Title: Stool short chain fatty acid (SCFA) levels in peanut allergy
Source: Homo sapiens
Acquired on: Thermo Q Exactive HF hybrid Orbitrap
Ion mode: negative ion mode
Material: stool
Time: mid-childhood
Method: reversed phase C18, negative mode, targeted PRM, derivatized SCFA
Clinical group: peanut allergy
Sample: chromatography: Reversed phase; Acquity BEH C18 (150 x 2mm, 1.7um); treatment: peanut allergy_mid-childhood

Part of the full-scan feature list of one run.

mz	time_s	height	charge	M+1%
256.8458	604	7.1e3	-	-
383.1062	604	6.6e3	-	-
320.8705	604	6.4e3	-	-
316.9055	604	6.2e3	-	-
309.8561	604	6.1e3	-	-
257.1754	604	9.5e3	-	-
305.9172	604	8.8e3	-	-
259.9089	604	6.5e3	-	-
433.8360	604	6.4e3	-	-
248.0696	604	6.3e3	-	-
213.1488	604	6.3e3	-	-
339.1443	604	1.7e4	-	-
215.9294	604	1.7e4	-	-
256.1014	604	1.3e4	-	-
387.1480	604	9.3e3	-	-
371.1060	604	8.0e3	-	-
190.9037	604	7.5e3	-	-
323.1496	604	7.3e3	-	-
162.0185	604	6.4e3	-	-
244.9849	604	6.1e3	-	-
217.9274	604	2.6e4	-	-
174.9140	604	1.6e4	-	-
180.9288	604	9.7e3	-	-
395.1676	604	6.0e3	-	-
246.0726	605	1.8e4	-	-
342.1457	605	8.9e3	-	-
430.8602	605	8.1e3	-	-
394.8912	605	7.8e3	-	-
330.0839	605	2.7e4	-	-
190.9479	605	1.9e4	-	-
341.0945	605	1.9e4	-	-
341.1954	605	7.4e3	-	-
159.9807	605	7.4e3	-	-
392.8693	605	7.1e3	-	-
274.8853	605	6.4e3	-	-
368.1135	605	1.2e4	-	-
343.0914	605	8.8e3	-	-
283.1369	605	7.4e3	-	-
491.1328	605	7.4e3	-	-
155.8729	605	6.1e3	-	-
249.0147	605	6.1e3	-	-
342.8209	606	1.7e4	-	-
403.8778	606	6.3e3	-	-
253.9031	606	7.7e3	-	-
411.1329	606	7.3e3	-	-
320.8704	606	6.1e3	-	-
338.8252	606	1.9e4	-	-
165.0424	606	1.8e4	-	-
269.1390	606	1.7e4	-	-
462.2064	606	1.1e4	-	-
203.0228	606	7.2e3	-	-
267.1057	606	6.9e3	-	-
285.2066	606	6.9e3	-	-
290.9029	606	6.4e3	-	-
227.0415	606	2.1e4	-	-
299.1858	606	1.2e4	-	-
444.8905	606	7.7e3	-	-
278.0390	607	7.4e3	-	-
279.0846	607	6.5e3	-	-
390.9010	607	6.1e3	-	-
371.1892	607	2.0e4	-	-
257.1390	607	1.4e4	-	-
361.9542	607	9.7e3	-	-
309.8560	607	8.6e3	-	-
336.8555	607	6.5e3	-	-
277.9060	607	6.4e3	-	-
292.9866	607	6.0e3	-	-
174.9148	607	1.1e4	-	-
294.9846	607	9.8e3	-	-
401.1222	607	9.2e3	-	-
410.1616	607	7.6e3	-	-
313.1113	607	6.9e3	-	-
239.9345	607	6.4e3	-	-
216.8530	607	6.3e3	-	-
396.1538	608	1.3e4	-	-
400.9088	608	7.7e3	-	-
461.1224	608	7.9e3	-	-
314.9235	608	7.3e3	-	-
283.0853	608	6.8e3	-	-
309.1701	608	1.8e4	-	-
339.9081	608	7.4e3	-	-
162.0185	608	8.5e3	-	-
355.1756	608	6.4e3	-	-
174.9960	609	1.6e4	-	-
369.1735	609	8.3e3	-	-
199.0966	609	7.5e3	-	-
245.1389	609	7.4e3	-	-
394.8912	609	7.3e3	-	-
415.1346	609	1.1e4	-	-
398.8861	609	9.1e3	-	-
274.8853	609	6.6e3	-	-
298.2471	609	6.4e3	-	-
347.1471	609	2.0e4	-	-
393.1526	609	1.8e4	-	-
382.1382	609	9.6e3	-	-
411.8931	609	8.2e3	-	-
180.8986	609	7.2e3	-	-
256.8458	609	7.1e3	-	-
159.9379	609	6.3e3	-	-
424.1021	610	7.9e3	-	-
